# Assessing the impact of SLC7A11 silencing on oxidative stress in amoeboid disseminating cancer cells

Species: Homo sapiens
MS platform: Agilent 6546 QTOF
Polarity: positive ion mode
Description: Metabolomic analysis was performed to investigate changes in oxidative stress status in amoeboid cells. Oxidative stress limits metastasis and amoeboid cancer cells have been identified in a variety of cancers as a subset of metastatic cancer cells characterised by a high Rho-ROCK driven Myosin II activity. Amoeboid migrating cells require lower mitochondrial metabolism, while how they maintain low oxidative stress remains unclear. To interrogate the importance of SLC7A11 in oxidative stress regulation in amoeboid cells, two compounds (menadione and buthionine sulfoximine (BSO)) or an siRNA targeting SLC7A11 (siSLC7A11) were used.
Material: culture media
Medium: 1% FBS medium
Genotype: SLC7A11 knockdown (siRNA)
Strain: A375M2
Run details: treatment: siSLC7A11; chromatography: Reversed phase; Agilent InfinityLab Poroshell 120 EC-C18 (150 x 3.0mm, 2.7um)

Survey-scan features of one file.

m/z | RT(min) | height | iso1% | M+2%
842.435 | 10.73 | 1.7e4 | - | -
1051.044 | 10.73 | 1.7e4 | 107 | -
366.076 | 10.73 | 1.6e4 | - | -
842.636 | 10.73 | 1.6e4 | - | -
841.639 | 10.73 | 1.1e4 | - | -
1050.795 | 10.73 | 9.9e3 | - | -
1062.785 | 10.73 | 6.9e3 | - | -
370.095 | 10.73 | 6.5e3 | - | -
351.118 | 10.73 | 6.3e3 | - | -
1052.790 | 10.75 | 2.4e4 | 73 | -
1052.545 | 10.75 | 2.0e4 | 109 | -
842.838 | 10.75 | 1.6e4 | - | -
481.170 | 10.75 | 1.3e4 | - | -
114.054 | 10.75 | 1.2e4 | - | -
1052.284 | 10.75 | 1.0e4 | - | -
972.325 | 10.75 | 1.0e4 | - | -
1058.034 | 10.75 | 1.0e4 | 83 | -
1058.285 | 10.75 | 9.7e3 | 86 | -
1244.429 | 10.75 | 9.5e3 | - | -
509.003 | 10.75 | 9.4e3 | - | -
447.137 | 10.75 | 8.7e3 | - | -
1228.448 | 10.75 | 5.9e3 | - | -
112.111 | 10.76 | 4.2e4 | - | -
143.080 | 10.76 | 4.0e4 | 12 | -
557.249 | 10.76 | 3.7e4 | 33 | -
141.101 | 10.76 | 3.5e4 | - | -
183.148 | 10.76 | 3.3e4 | - | -
857.354 | 10.76 | 2.8e4 | 53 | -
573.215 | 10.76 | 2.5e4 | 39 | -
829.355 | 10.76 | 2.5e4 | 32 | -
363.099 | 10.76 | 2.5e4 | - | -
851.337 | 10.76 | 2.2e4 | 47 | -
666.206 | 10.76 | 2.2e4 | 34 | -
158.116 | 10.76 | 1.9e4 | - | -
1129.458 | 10.76 | 1.8e4 | 58 | -
535.258 | 10.76 | 1.8e4 | - | -
493.036 | 10.76 | 1.6e4 | - | -
807.373 | 10.76 | 1.6e4 | - | -
727.196 | 10.76 | 1.6e4 | 31 | -
694.204 | 10.76 | 1.5e4 | - | -
